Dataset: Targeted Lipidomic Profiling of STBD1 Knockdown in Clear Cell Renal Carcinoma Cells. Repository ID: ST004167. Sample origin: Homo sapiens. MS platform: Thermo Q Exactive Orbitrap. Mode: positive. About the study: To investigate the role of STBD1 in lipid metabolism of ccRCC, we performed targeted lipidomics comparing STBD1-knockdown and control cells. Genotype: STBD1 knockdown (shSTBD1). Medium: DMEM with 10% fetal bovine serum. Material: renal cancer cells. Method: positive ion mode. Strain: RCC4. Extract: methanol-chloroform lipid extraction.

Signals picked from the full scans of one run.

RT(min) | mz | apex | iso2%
20.50 | 446.888 | 7.0e4 | -
20.50 | 365.106 | 6.8e4 | -
20.50 | 835.772 | 6.3e4 | -
20.50 | 378.901 | 6.1e4 | -
20.50 | 689.604 | 5.9e4 | -
20.50 | 734.758 | 5.7e4 | -
20.50 | 242.121 | 5.7e4 | -
20.50 | 284.208 | 5.7e4 | -
20.50 | 571.462 | 5.4e4 | -
20.50 | 822.796 | 5.1e4 | -
20.50 | 764.773 | 5.1e4 | -
20.50 | 480.464 | 5.1e4 | -
20.50 | 516.425 | 5.0e4 | -
20.50 | 558.858 | 4.9e4 | -
20.50 | 440.428 | 4.9e4 | -
20.50 | 815.819 | 4.8e4 | -
20.50 | 750.792 | 4.5e4 | -
20.50 | 490.870 | 4.4e4 | -
20.50 | 777.813 | 3.8e4 | -
20.50 | 886.770 | 3.8e4 | -
20.50 | 614.819 | 3.7e4 | -
20.50 | 583.880 | 3.7e4 | -
20.53 | 430.914 | 7.2e5 | -
20.53 | 537.522 | 7.1e5 | -
20.53 | 362.926 | 6.1e5 | -
20.53 | 828.811 | 1.0e5 | -
20.53 | 424.897 | 9.7e4 | -
20.53 | 896.797 | 9.1e4 | -
20.53 | 492.884 | 6.7e4 | -
20.53 | 1168.750 | 5.9e4 | -
20.53 | 1100.760 | 5.6e4 | -
20.53 | 832.821 | 5.1e4 | -
20.53 | 582.863 | 4.4e4 | -
20.53 | 786.826 | 3.8e4 | -
20.53 | 898.797 | 3.8e4 | -
20.53 | 650.851 | 3.7e4 | -
20.53 | 694.833 | 3.6e4 | -
20.53 | 399.309 | 3.5e4 | -
20.53 | 762.822 | 3.2e4 | -
20.56 | 498.902 | 3.9e5 | -
20.56 | 566.889 | 3.7e5 | -
20.56 | 634.876 | 3.4e5 | -
20.56 | 702.864 | 3.3e5 | -
20.56 | 770.852 | 2.8e5 | -
20.56 | 838.839 | 2.8e5 | -
20.56 | 906.827 | 2.0e5 | -
20.56 | 974.814 | 1.4e5 | -
20.56 | 1042.802 | 1.1e5 | -
20.56 | 294.939 | 1.1e5 | -
20.56 | 760.822 | 1.1e5 | -
20.56 | 964.785 | 7.1e4 | -
20.56 | 1178.779 | 5.9e4 | -
20.56 | 1032.773 | 5.7e4 | -
20.56 | 628.860 | 4.5e4 | -
20.56 | 626.845 | 3.9e4 | -
20.56 | 830.807 | 3.4e4 | -
20.58 | 1110.789 | 1.1e5 | -
20.58 | 608.878 | 4.7e4 | -
20.58 | 232.116 | 3.6e4 | -
20.61 | 453.168 | 7.4e4 | -
20.61 | 217.105 | 4.6e4 | -
20.64 | 436.871 | 1.1e5 | -
20.64 | 572.846 | 1.1e5 | -
20.64 | 504.858 | 1.1e5 | -
20.64 | 640.833 | 8.8e4 | -
20.64 | 708.821 | 8.2e4 | -
20.64 | 776.808 | 7.4e4 | -
20.64 | 844.796 | 6.7e4 | -
20.64 | 912.783 | 6.3e4 | -
20.64 | 980.770 | 5.5e4 | -
20.64 | 1048.758 | 3.9e4 | -
20.66 | 300.896 | 1.4e5 | -
20.66 | 368.883 | 1.1e5 | -
20.66 | 232.908 | 7.6e4 | -
20.69 | 306.852 | 6.9e4 | -
